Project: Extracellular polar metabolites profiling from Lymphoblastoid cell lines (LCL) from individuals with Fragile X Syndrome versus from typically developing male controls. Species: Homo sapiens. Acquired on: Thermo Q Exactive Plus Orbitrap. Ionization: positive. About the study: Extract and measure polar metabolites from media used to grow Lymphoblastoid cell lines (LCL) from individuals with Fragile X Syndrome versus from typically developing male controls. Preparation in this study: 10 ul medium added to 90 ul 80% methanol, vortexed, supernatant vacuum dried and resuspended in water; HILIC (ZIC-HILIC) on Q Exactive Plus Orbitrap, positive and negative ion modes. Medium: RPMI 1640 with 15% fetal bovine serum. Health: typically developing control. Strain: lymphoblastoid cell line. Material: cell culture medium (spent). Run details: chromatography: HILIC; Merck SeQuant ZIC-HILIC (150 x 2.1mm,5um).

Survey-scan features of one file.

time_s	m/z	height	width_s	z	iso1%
429	96.081	2.3e6	216	-	-
429	203.052	1.8e6	9	1	6
431	74.097	9.3e6	6	-	-
431	130.159	4.9e6	47	-	-
431	115.123	3.1e6	67	-	-
431	139.123	1.2e6	30	-	-
431	86.097	9.4e5	13	-	-
431	125.071	6.6e5	37	-	-
433	114.092	8.9e5	287	-	-
435	162.112	6.6e7	14	1	8
435	88.076	7.5e6	19	-	-
435	175.108	6.1e6	6	-	-
435	256.081	9.0e5	11	1	12
436	112.076	5.5e5	7	-	-
438	162.105	4.9e5	13	-	-
439	146.117	1.1e7	13	1	8
439	88.076	6.8e6	30	-	-
439	160.133	4.1e6	13	1	7
439	116.071	2.8e6	14	-	-
439	144.102	2.3e6	14	1	8
439	124.087	1.0e6	44	-	-
439	104.107	7.7e5	19	-	-
439	274.092	6.9e5	13	-	-
439	204.087	6.7e5	19	1	9
439	391.101	5.0e5	16	1	21
439	180.086	4.8e5	17	1	9
441	74.097	8.9e6	11	-	-
441	139.123	1.2e6	81	-	-
442	175.108	9.4e6	9	1	8
442	166.053	2.3e6	11	1	6
442	414.177	2.1e6	14	1	15
442	112.076	7.7e5	9	1	7
442	247.129	6.1e5	11	1	12
442	126.055	6.0e5	27	-	-
442	413.181	5.0e5	14	-	-
443	212.095	1.4e7	36	1	8
443	124.087	1.3e6	24	1	7
443	104.071	7.8e5	37	1	6
443	171.096	6.1e5	27	-	-
446	259.092	5.4e5	10	-	-
451	74.097	7.9e6	10	-	-
451	168.077	9.3e5	12	1	8
456	713.066	5.4e5	13	-	-
456	338.050	5.2e5	13	-	-
461	282.118	7.8e5	13	-	-
462	252.107	1.1e6	10	1	10
462	214.091	6.2e5	40	1	9
462	274.092	5.9e5	19	1	14
465	74.097	8.9e6	9	-	-
465	414.177	5.0e5	7	-	-
466	123.040	1.0e6	16	-	-
468	205.068	2.9e6	11	1	7
468	310.113	5.1e5	14	-	-
469	247.140	3.0e6	13	1	12
469	263.073	1.5e6	11	1	11
469	174.087	6.3e5	16	1	13
471	194.102	1.8e7	17	1	8
471	130.159	4.1e6	44	-	-
471	307.026	6.1e5	13	-	-
471	205.118	5.8e5	10	-	-
471	332.095	5.8e5	10	1	15
471	187.108	5.6e5	10	1	13
472	176.092	1.3e7	27	1	7
472	391.101	6.3e6	16	1	15
472	203.052	5.0e6	11	1	6
472	390.105	1.7e6	14	-	-
472	114.055	8.9e5	6	-	-
472	156.991	8.3e5	33	-	-
472	294.118	8.2e5	10	1	11
472	162.076	7.8e5	14	-	-
472	407.075	5.1e5	17	-	-
472	158.081	4.8e5	33	-	-
474	120.066	1.8e7	11	1	5
474	234.077	7.3e6	16	1	7
474	74.061	5.3e6	11	1	4
474	102.055	5.1e6	11	1	5
474	106.087	1.3e6	17	1	7
474	244.097	7.1e5	14	-	-
474	214.012	5.4e5	10	-	-
475	196.064	7.5e5	10	-	-
476	86.060	1.1e7	7	-	-
476	104.107	9.7e5	26	-	-
476	219.134	7.2e5	11	-	-
476	132.060	6.3e5	7	-	-
476	132.070	5.9e5	6	-	-
476	139.988	5.9e5	14	-	-
479	133.080	8.9e6	6	-	-
479	114.055	2.0e6	7	1	7
479	138.066	8.7e5	13	-	-
479	132.087	8.0e5	6	-	-
481	132.062	8.2e5	11	-	-
482	297.057	2.6e6	14	1	9
484	132.066	1.3e8	14	1	0
484	86.060	1.6e7	11	1	5
484	133.069	6.4e6	16	1	3
484	165.051	7.4e5	30	-	-
485	74.097	9.2e6	28	-	-
486	132.077	4.3e8	14	1	5
486	258.110	3.8e7	13	1	9
486	90.055	1.7e7	11	1	3
486	280.092	9.5e6	11	1	8
486	114.066	6.3e6	14	1	4
486	133.074	4.4e6	14	1	4
486	136.048	3.9e6	11	-	-
486	154.059	2.8e6	13	-	-
486	296.066	6.9e5	11	-	-
486	263.146	6.6e5	8	-	-
488	104.107	6.6e6	11	1	7
489	84.045	2.1e7	6	-	-
489	86.061	6.0e6	8	-	-
489	83.061	5.8e6	8	1	5
489	101.071	2.1e6	6	-	-
491	309.129	1.0e7	13	1	11
491	88.076	6.5e6	8	-	-
491	331.111	4.4e6	13	1	13
491	115.123	2.1e6	16	-	-
491	130.069	2.1e6	8	-	-
491	132.073	1.1e6	6	-	-
492	129.066	3.6e7	13	1	5
493	84.045	9.0e7	6	-	-
493	156.077	4.0e7	54	-	-
493	110.071	1.3e7	51	1	7
493	113.108	5.5e6	17	-	-
493	229.118	2.8e6	14	1	12
493	147.069	2.0e6	14	-	-
493	147.067	8.5e5	17	-	-
493	157.074	5.6e5	30	-	-
493	111.056	5.5e5	100	-	-
495	130.045	3.1e6	10	-	-
495	130.062	6.3e5	17	-	-
495	130.060	5.2e5	6	-	-
496	125.071	6.6e5	44	-	-
496	79.042	5.9e5	16	-	-
496	85.042	5.6e5	16	-	-
498	130.050	4.8e8	8	1	0
498	84.045	1.2e8	8	1	4
499	147.076	4.4e8	16	1	6
499	131.053	2.8e7	16	1	3
499	171.076	1.4e7	16	1	8
499	101.071	1.2e7	16	1	5
499	148.073	3.8e6	16	1	6
499	146.081	3.0e6	11	1	15
499	126.022	1.1e6	16	-	-
499	80.050	1.0e6	17	-	-
499	85.029	1.0e6	14	-	-
499	291.118	9.8e5	27	-	-
499	244.022	5.4e5	17	-	-
501	84.045	1.1e8	7	1	5
501	130.055	3.5e6	16	-	-
501	130.046	3.1e6	11	-	-
501	102.055	2.4e6	17	-	-
501	349.065	9.5e5	13	-	-
501	112.039	6.7e5	13	-	-
501	351.060	5.2e5	10	-	-
502	169.058	1.3e7	25	1	6
502	147.083	2.8e6	7	-	-
502	151.048	2.8e6	24	-	-
502	152.032	1.6e6	25	-	-
502	128.071	1.3e6	16	-	-
502	315.114	1.0e6	18	1	31
502	156.066	6.4e5	16	-	-
502	110.060	6.2e5	27	-	-
502	371.046	5.1e5	17	-	-
503	173.092	1.2e6	14	-	-
503	190.118	7.9e5	23	-	-
503	84.048	6.6e5	6	-	-
503	335.049	5.2e5	13	-	-
503	185.032	5.0e5	23	-	-
505	74.097	1.1e7	16	-	-
505	146.092	3.6e6	14	-	-
505	177.123	1.0e6	14	-	-
505	454.109	9.5e5	14	1	24
505	116.034	8.5e5	16	-	-
506	133.061	1.4e7	14	1	5
506	87.056	2.1e6	16	-	-
508	88.076	6.6e6	20	-	-
509	191.040	8.8e5	23	-	-
509	317.095	5.7e5	11	-	-
510	171.149	2.5e6	70	-	-
510	155.043	1.3e6	11	-	-
510	250.051	7.0e5	33	-	-
512	178.059	7.6e5	14	-	-
513	177.025	7.4e5	10	-	-
516	74.097	1.0e7	11	-	-
518	249.095	1.4e6	13	1	10
520	227.114	1.6e7	13	1	10
520	102.055	3.6e6	6	-	-
520	115.123	2.9e6	143	-	-
520	72.081	2.5e6	28	-	-
520	210.087	7.7e5	13	1	10
520	98.097	6.9e5	224	-	-
522	74.097	1.3e7	19	-	-
522	88.076	6.9e6	21	-	-
522	113.108	6.7e6	160	-	-
522	175.071	2.4e6	11	1	7
522	87.092	9.8e5	325	-	-
522	104.071	6.5e5	24	-	-
522	93.045	5.1e5	21	-	-
523	242.077	3.9e6	11	1	9
523	157.080	2.6e6	56	1	3
